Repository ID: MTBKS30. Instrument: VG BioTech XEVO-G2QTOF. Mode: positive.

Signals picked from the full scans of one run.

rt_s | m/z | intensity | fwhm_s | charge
66 | 334.968 | 2.0e2 | 4 | -
66 | 247.040 | 1.4e2 | 4 | -
66 | 157.017 | 4.2e2 | 5 | -
66 | 245.110 | 4.1e2 | 2 | -
66 | 291.020 | 3.2e2 | 10 | -
66 | 335.077 | 2.4e2 | 3 | -
66 | 159.947 | 2.2e2 | 2 | -
66 | 146.013 | 1.1e2 | 4 | -
66 | 203.055 | 1.1e2 | 10 | -
67 | 233.056 | 2.3e2 | 9 | -
67 | 162.018 | 1.7e2 | 4 | -
67 | 123.011 | 1.1e2 | 6 | -
67 | 231.963 | 2.9e2 | 7 | -
67 | 101.023 | 2.6e2 | 3 | -
67 | 128.953 | 2.1e2 | 2 | -
67 | 349.998 | 1.9e2 | 3 | -
67 | 264.020 | 1.8e2 | 3 | -
67 | 324.964 | 1.6e2 | 3 | -
67 | 276.119 | 1.1e2 | 2 | -
68 | 285.909 | 1.3e2 | 6 | -
68 | 245.115 | 1.5e2 | 13 | -
68 | 305.029 | 1.5e2 | 4 | -
68 | 150.080 | 1.2e2 | 6 | -
69 | 172.097 | 3.6e2 | 3 | -
69 | 229.975 | 2.8e2 | 10 | -
69 | 113.022 | 1.5e2 | 4 | -
69 | 95.012 | 4.2e2 | 5 | -
69 | 334.977 | 1.2e2 | 4 | -
70 | 141.958 | 3.8e2 | 16 | -
70 | 342.137 | 1.2e2 | 6 | -
72 | 356.154 | 1.8e2 | 5 | -
72 | 128.950 | 1.8e2 | 12 | -
72 | 335.990 | 1.7e2 | 4 | -
72 | 133.048 | 1.6e2 | 5 | -
72 | 206.959 | 1.4e2 | 5 | -
72 | 349.953 | 1.3e2 | 5 | -
72 | 202.951 | 3.3e2 | 4 | -
72 | 158.961 | 3.2e2 | 11 | -
72 | 113.964 | 1.6e2 | 18 | -
72 | 130.968 | 1.4e2 | 3 | -
72 | 124.040 | 4.1e2 | 4 | -
72 | 256.084 | 3.7e2 | 3 | -
72 | 128.071 | 2.6e2 | 6 | -
72 | 344.919 | 1.6e2 | 6 | -
72 | 160.096 | 1.3e2 | 3 | -
72 | 284.135 | 1.2e2 | 11 | -
73 | 130.964 | 1.6e2 | 8 | -
73 | 405.007 | 1.1e2 | 4 | -
73 | 231.988 | 1.1e2 | 11 | -
73 | 245.945 | 1.6e2 | 2 | -
73 | 153.127 | 1.3e2 | 10 | -
73 | 343.911 | 1.1e2 | 6 | -
74 | 130.087 | 4.2e2 | 4 | -
74 | 146.117 | 1.7e2 | 4 | -
74 | 219.095 | 1.5e2 | 6 | -
74 | 231.993 | 1.4e2 | 6 | -
74 | 146.167 | 1.4e2 | 13 | -
76 | 68.994 | 2.0e2 | 7 | -
76 | 452.995 | 1.1e2 | 12 | -
77 | 160.099 | 2.8e2 | 8 | -
77 | 158.015 | 2.6e2 | 9 | -
77 | 451.984 | 1.7e2 | 8 | -
78 | 232.987 | 2.5e2 | 21 | -
78 | 337.090 | 1.4e2 | 6 | -
80 | 391.987 | 3.7e2 | 7 | -
80 | 212.009 | 2.6e2 | 6 | -
80 | 232.992 | 2.2e2 | 8 | -
80 | 166.085 | 2.1e2 | 5 | -
80 | 202.956 | 1.8e2 | 10 | -
80 | 187.984 | 1.7e2 | 11 | -
80 | 442.974 | 1.4e2 | 8 | -
81 | 347.972 | 2.3e2 | 7 | -
81 | 344.134 | 2.2e2 | 5 | -
81 | 182.080 | 1.8e2 | 5 | -
82 | 335.072 | 3.8e2 | 10 | -
82 | 251.067 | 1.2e2 | 15 | -
82 | 292.958 | 1.2e2 | 13 | -
82 | 242.981 | 1.1e2 | 9 | -
82 | 188.091 | 1.1e2 | 7 | -
83 | 231.093 | 2.9e2 | 12 | -
83 | 251.075 | 1.3e2 | 9 | -
83 | 245.060 | 1.1e2 | 9 | -
84 | 245.942 | 1.5e2 | 7 | -
84 | 264.962 | 1.5e2 | 13 | -
85 | 112.011 | 2.0e2 | 16 | -
85 | 409.006 | 1.4e2 | 9 | -
88 | 212.005 | 3.0e2 | 8 | -
88 | 154.086 | 2.6e2 | 7 | -
88 | 347.984 | 1.8e2 | 7 | -
88 | 127.037 | 1.4e2 | 9 | -
88 | 250.039 | 1.1e2 | 7 | -
88 | 420.977 | 1.0e2 | 10 | -
89 | 176.090 | 2.7e2 | 5 | -
89 | 172.097 | 2.7e2 | 5 | -
89 | 68.998 | 2.2e2 | 12 | -
89 | 160.096 | 2.1e2 | 8 | -
89 | 442.982 | 1.9e2 | 6 | -
89 | 210.059 | 1.5e2 | 5 | -
89 | 337.090 | 1.4e2 | 6 | -
89 | 308.017 | 1.4e2 | 9 | -
89 | 158.013 | 1.4e2 | 12 | -
89 | 164.073 | 1.3e2 | 10 | -
89 | 204.019 | 1.2e2 | 10 | -
89 | 143.953 | 1.1e2 | 12 | -
90 | 193.035 | 4.2e2 | 8 | -
90 | 682.922 | 1.7e2 | 7 | -
90 | 431.939 | 1.6e2 | 10 | -
90 | 408.027 | 1.4e2 | 9 | -
90 | 144.063 | 1.1e2 | 8 | -
90 | 200.164 | 1.6e2 | 5 | -
90 | 683.916 | 1.6e2 | 8 | -
90 | 364.116 | 1.1e2 | 7 | -
90 | 874.933 | 1.1e2 | 10 | -
91 | 291.950 | 4.2e2 | 8 | -
91 | 409.027 | 3.8e2 | 5 | -
91 | 215.011 | 2.4e2 | 14 | -
91 | 435.980 | 2.1e2 | 10 | -
91 | 172.012 | 1.5e2 | 11 | -
91 | 206.011 | 1.5e2 | 7 | -
91 | 166.085 | 1.4e2 | 11 | -
92 | 160.106 | 1.6e2 | 9 | -
93 | 335.939 | 3.4e2 | 7 | -
93 | 160.112 | 1.6e2 | 6 | -
93 | 120.065 | 1.5e2 | 8 | -
93 | 123.058 | 1.1e2 | 8 | -
93 | 212.009 | 2.3e2 | 3 | -
95 | 123.054 | 2.8e2 | 7 | -
95 | 114.054 | 3.3e2 | 4 | -
95 | 438.987 | 2.4e2 | 4 | -
95 | 113.963 | 1.8e2 | 8 | -
96 | 202.955 | 2.1e2 | 8 | -
96 | 127.040 | 1.3e2 | 2 | -
96 | 188.087 | 1.3e2 | 4 | -
96 | 229.153 | 1.1e2 | 1 | -
96 | 335.977 | 1.1e2 | 4 | -
96 | 188.091 | 2.1e2 | 2 | -
96 | 344.085 | 2.1e2 | 3 | -
96 | 128.947 | 2.0e2 | 2 | -
96 | 182.987 | 1.3e2 | 10 | -
97 | 344.094 | 3.2e2 | 4 | -
97 | 291.950 | 2.1e2 | 2 | -
97 | 438.979 | 1.7e2 | 4 | -
97 | 144.064 | 1.1e2 | 3 | -
97 | 184.984 | 1.5e2 | 2 | -
97 | 245.111 | 1.3e2 | 3 | -
97 | 200.125 | 1.2e2 | 4 | -
97 | 290.133 | 1.2e2 | 5 | -
98 | 190.076 | 2.5e2 | 3 | -
98 | 186.957 | 1.1e2 | 5 | -
98 | 186.112 | 1.1e2 | 2 | -
98 | 143.958 | 1.7e2 | 11 | -
98 | 228.965 | 1.2e2 | 3 | -
98 | 147.026 | 2.5e2 | 1 | -
99 | 241.155 | 1.8e2 | 1 | -
99 | 147.079 | 1.1e2 | 2 | -
99 | 202.952 | 3.0e2 | 4 | -
99 | 142.126 | 2.4e2 | 2 | -
99 | 135.946 | 1.4e2 | 2 | -
99 | 158.120 | 1.2e2 | 4 | -
99 | 130.964 | 3.6e2 | 4 | -
99 | 142.085 | 1.2e2 | 3 | -
99 | 186.117 | 1.1e2 | 2 | -
100 | 344.089 | 2.4e2 | 5 | -
100 | 202.946 | 1.8e2 | 2 | -
100 | 277.033 | 2.3e2 | 2 | -
100 | 147.044 | 1.7e2 | 2 | -
100 | 98.986 | 1.1e2 | 5 | -
100 | 147.030 | 3.0e2 | 2 | -
100 | 287.985 | 1.2e2 | 5 | -
100 | 113.962 | 1.2e2 | 2 | -
101 | 183.086 | 2.6e2 | 2 | -
101 | 291.948 | 1.3e2 | 2 | -
101 | 128.953 | 2.5e2 | 2 | -
101 | 186.954 | 1.7e2 | 4 | -
101 | 130.022 | 1.6e2 | 3 | -
101 | 176.090 | 1.5e2 | 1 | -
102 | 190.070 | 2.6e2 | 5 | -
102 | 140.006 | 1.1e2 | 4 | -
102 | 186.111 | 1.9e2 | 3 | -
102 | 172.056 | 1.3e2 | 3 | -
102 | 149.932 | 1.0e2 | 4 | -
102 | 139.044 | 1.2e2 | 3 | -
102 | 132.137 | 1.0e2 | 1 | -
102 | 172.060 | 2.5e2 | 3 | -
104 | 160.095 | 1.8e2 | 4 | -
104 | 332.142 | 1.7e2 | 5 | -
104 | 127.040 | 1.6e2 | 3 | -
104 | 229.150 | 1.4e2 | 4 | -
104 | 114.055 | 1.4e2 | 3 | -
105 | 420.184 | 2.3e2 | 3 | -
105 | 213.978 | 1.5e2 | 3 | -
105 | 182.984 | 1.2e2 | 5 | -
105 | 227.136 | 1.1e2 | 4 | -
105 | 119.049 | 3.0e2 | 6 | -
105 | 158.116 | 1.5e2 | 4 | -
105 | 182.988 | 1.5e2 | 5 | -
106 | 308.094 | 3.3e2 | 10 | -
106 | 217.950 | 2.2e2 | 3 | -
106 | 189.953 | 1.9e2 | 3 | -
106 | 113.964 | 1.9e2 | 7 | -
106 | 319.979 | 1.6e2 | 5 | -
107 | 221.091 | 3.7e2 | 4 | -
107 | 175.085 | 3.4e2 | 4 | -
107 | 289.971 | 2.5e2 | 4 | -
107 | 130.047 | 2.4e2 | 8 | -
107 | 464.213 | 2.1e2 | 4 | -
107 | 251.138 | 1.6e2 | 4 | -
107 | 156.098 | 1.4e2 | 4 | -
107 | 148.050 | 1.2e2 | 3 | -
107 | 307.586 | 2.3e2 | 5 | -
107 | 153.127 | 1.2e2 | 4 | -
108 | 242.140 | 3.5e2 | 4 | -
108 | 147.030 | 2.1e2 | 4 | -
108 | 414.231 | 2.0e2 | 4 | -
108 | 170.045 | 1.2e2 | 4 | -
108 | 321.094 | 1.2e2 | 6 | -
109 | 138.090 | 3.8e2 | 5 | -
109 | 176.090 | 3.2e2 | 5 | -
109 | 122.067 | 2.5e2 | 3 | -
109 | 291.955 | 1.3e2 | 8 | -
109 | 226.068 | 1.2e2 | 5 | -
110 | 171.992 | 1.4e2 | 4 | -
110 | 156.964 | 1.2e2 | 8 | -
111 | 176.037 | 2.5e2 | 5 | -
111 | 136.062 | 3.6e2 | 4 | -
111 | 148.056 | 1.6e2 | 6 | -
111 | 160.098 | 1.3e2 | 5 | -
111 | 134.106 | 1.2e2 | 5 | -
113 | 120.080 | 1.6e2 | 4 | -
114 | 306.102 | 2.3e2 | 3 | -
114 | 307.094 | 1.9e2 | 3 | -
114 | 169.971 | 1.6e2 | 3 | -
114 | 184.989 | 1.1e2 | 3 | -
114 | 130.966 | 4.0e2 | 7 | -
114 | 184.125 | 1.3e2 | 4 | -
114 | 127.039 | 1.2e2 | 4 | -
114 | 259.077 | 2.5e2 | 3 | -
115 | 143.123 | 2.7e2 | 3 | -
115 | 189.039 | 1.1e2 | 2 | -
115 | 140.107 | 3.7e2 | 7 | -
115 | 120.084 | 1.2e2 | 3 | -
115 | 110.024 | 1.0e2 | 6 | -
116 | 203.182 | 3.5e2 | 3 | -
116 | 202.947 | 3.2e2 | 5 | -
116 | 127.036 | 1.6e2 | 5 | -
116 | 137.043 | 2.8e2 | 4 | -
116 | 186.956 | 2.5e2 | 4 | -
116 | 143.030 | 1.1e2 | 2 | -
116 | 474.110 | 1.1e2 | 1 | -
116 | 98.982 | 1.3e2 | 2 | -
117 | 140.104 | 2.7e2 | 2 | -
117 | 169.979 | 1.8e2 | 3 | -
117 | 181.047 | 1.4e2 | 3 | -
117 | 128.950 | 3.1e2 | 3 | -
117 | 267.100 | 2.2e2 | 2 | -
117 | 171.029 | 1.2e2 | 1 | -
117 | 198.143 | 1.0e2 | 2 | -
118 | 237.088 | 2.9e2 | 4 | -
118 | 415.099 | 1.8e2 | 2 | -
118 | 230.989 | 1.7e2 | 5 | -
118 | 157.008 | 1.3e2 | 2 | -
118 | 163.036 | 1.7e2 | 5 | -
118 | 111.009 | 1.6e2 | 2 | -
118 | 258.146 | 1.3e2 | 1 | -
118 | 257.114 | 1.2e2 | 3 | -
118 | 175.022 | 1.1e2 | 2 | -
118 | 116.050 | 2.5e2 | 2 | -
118 | 130.970 | 2.9e2 | 3 | -
118 | 326.151 | 1.5e2 | 2 | -
118 | 165.057 | 1.0e2 | 3 | -
119 | 146.061 | 2.5e2 | 4 | -
119 | 244.154 | 1.7e2 | 3 | -
119 | 145.050 | 1.0e2 | 10 | -
119 | 114.055 | 2.3e2 | 2 | -
119 | 116.054 | 1.9e2 | 3 | -
119 | 197.079 | 3.7e2 | 2 | -
119 | 128.953 | 2.6e2 | 2 | -
119 | 138.091 | 1.4e2 | 3 | -
119 | 349.092 | 1.1e2 | 1 | -
120 | 202.951 | 3.3e2 | 5 | -
120 | 292.045 | 1.9e2 | 1 | -
120 | 111.021 | 1.6e2 | 8 | -
120 | 184.984 | 1.6e2 | 3 | -
120 | 415.105 | 1.5e2 | 1 | -
120 | 289.045 | 1.4e2 | 1 | -
120 | 169.982 | 1.1e2 | 2 | -
120 | 182.984 | 2.7e2 | 1 | -
120 | 148.062 | 2.1e2 | 1 | -
120 | 308.099 | 1.8e2 | 1 | -
120 | 237.084 | 1.6e2 | 1 | -
120 | 201.956 | 1.4e2 | 1 | -
120 | 205.072 | 1.4e2 | 1 | -
120 | 160.097 | 1.2e2 | 2 | -
120 | 197.083 | 3.6e2 | 1 | -
120 | 110.020 | 2.2e2 | 2 | -
120 | 457.178 | 1.6e2 | 2 | -
120 | 123.042 | 1.3e2 | 1 | -
120 | 415.093 | 1.0e2 | 2 | -
120 | 139.004 | 2.5e2 | 1 | -
120 | 259.077 | 2.4e2 | 1 | -
120 | 289.051 | 1.8e2 | 2 | -
120 | 130.009 | 1.1e2 | 1 | -
120 | 202.949 | 3.3e2 | 4 | -
120 | 310.059 | 1.4e2 | 1 | -
120 | 112.017 | 1.2e2 | 2 | -
121 | 120.080 | 3.6e2 | 6 | -
121 | 410.164 | 1.9e2 | 2 | -
121 | 151.035 | 1.5e2 | 2 | -
121 | 307.082 | 1.9e2 | 5 | -
121 | 127.035 | 1.1e2 | 1 | -
121 | 259.072 | 1.4e2 | 1 | -
121 | 199.988 | 1.4e2 | 1 | -
121 | 308.087 | 2.5e2 | 6 | -
121 | 202.953 | 2.4e2 | 6 | -
121 | 169.975 | 2.1e2 | 5 | -
121 | 186.953 | 3.2e2 | 3 | -
121 | 171.992 | 2.9e2 | 5 | -
121 | 410.157 | 2.7e2 | 2 | -
121 | 154.988 | 1.7e2 | 3 | -
121 | 157.012 | 1.2e2 | 1 | -
121 | 310.056 | 1.2e2 | 2 | -
123 | 152.077 | 3.1e2 | 3 | -
123 | 145.046 | 2.2e2 | 4 | -
123 | 144.063 | 1.9e2 | 3 | -
123 | 169.098 | 1.4e2 | 4 | -
123 | 353.135 | 1.3e2 | 3 | -
123 | 97.027 | 1.2e2 | 4 | -
123 | 85.027 | 1.1e2 | 3 | -
123 | 306.098 | 4.3e2 | 3 | -
123 | 351.104 | 1.8e2 | 3 | -
123 | 319.044 | 1.7e2 | 5 | -
123 | 153.041 | 3.3e2 | 3 | -
123 | 291.086 | 1.8e2 | 3 | -
123 | 305.080 | 1.5e2 | 1 | -
124 | 182.983 | 2.9e2 | 3 | -
124 | 209.089 | 2.8e2 | 4 | -
124 | 85.030 | 2.0e2 | 1 | -
124 | 195.109 | 1.6e2 | 3 | -
124 | 318.040 | 3.1e2 | 5 | -
124 | 233.981 | 3.0e2 | 4 | -
124 | 145.051 | 3.5e2 | 4 | -
124 | 127.038 | 2.6e2 | 5 | -
124 | 129.021 | 1.6e2 | 3 | -
125 | 605.236 | 3.3e2 | 1 | -
125 | 308.092 | 2.6e2 | 3 | -
125 | 163.060 | 1.9e2 | 2 | -
125 | 287.107 | 1.9e2 | 4 | -
125 | 209.097 | 1.2e2 | 6 | -
125 | 158.002 | 1.1e2 | 10 | -
125 | 319.039 | 1.6e2 | 3 | -
125 | 130.049 | 1.4e2 | 5 | -
125 | 310.190 | 1.6e2 | 3 | -
126 | 210.074 | 3.4e2 | 3 | -
126 | 202.950 | 2.8e2 | 5 | -
126 | 310.187 | 2.2e2 | 1 | -
126 | 148.057 | 1.7e2 | 3 | -
126 | 199.988 | 1.3e2 | 2 | -
126 | 160.093 | 1.2e2 | 3 | -
126 | 164.040 | 1.0e2 | 2 | -
126 | 139.038 | 1.5e2 | 2 | -
126 | 128.950 | 3.4e2 | 1 | -
126 | 286.146 | 1.6e2 | 2 | -
126 | 113.961 | 1.2e2 | 4 | -
126 | 538.121 | 3.3e2 | 1 | -
127 | 382.191 | 3.4e2 | 1 | -
127 | 352.236 | 2.5e2 | 2 | -
127 | 103.076 | 2.4e2 | 1 | -
127 | 310.056 | 1.9e2 | 2 | -
127 | 149.082 | 1.9e2 | 1 | -
127 | 121.027 | 1.7e2 | 3 | -
127 | 506.119 | 1.8e2 | 3 | -
127 | 153.053 | 1.2e2 | 2 | -
127 | 113.059 | 3.1e2 | 3 | -
127 | 605.221 | 2.7e2 | 4 | -
127 | 139.001 | 2.0e2 | 5 | -
127 | 507.140 | 1.5e2 | 3 | -
127 | 111.046 | 1.1e2 | 2 | -
127 | 225.086 | 1.3e2 | 1 | -
127 | 128.947 | 1.2e2 | 3 | -
128 | 476.110 | 1.7e2 | 2 | -
128 | 390.143 | 1.4e2 | 4 | -
128 | 145.032 | 1.2e2 | 2 | -
128 | 88.112 | 3.3e2 | 4 | -
128 | 127.071 | 3.2e2 | 6 | -
128 | 311.127 | 2.0e2 | 2 | -
128 | 426.024 | 3.6e2 | 2 | -
128 | 605.243 | 2.8e2 | 6 | -
128 | 169.975 | 1.3e2 | 2 | -
128 | 307.085 | 1.2e2 | 4 | -
129 | 467.045 | 4.0e2 | 6 | -
129 | 345.148 | 3.2e2 | 2 | -
129 | 458.205 | 1.9e2 | 3 | -
129 | 152.073 | 1.2e2 | 3 | -
129 | 350.100 | 1.1e2 | 6 | -
129 | 353.085 | 2.6e2 | 6 | -
129 | 144.100 | 1.3e2 | 2 | -
129 | 158.004 | 1.2e2 | 11 | -
130 | 370.243 | 3.1e2 | 2 | -
130 | 313.092 | 3.9e2 | 5 | -
130 | 181.047 | 3.3e2 | 1 | -
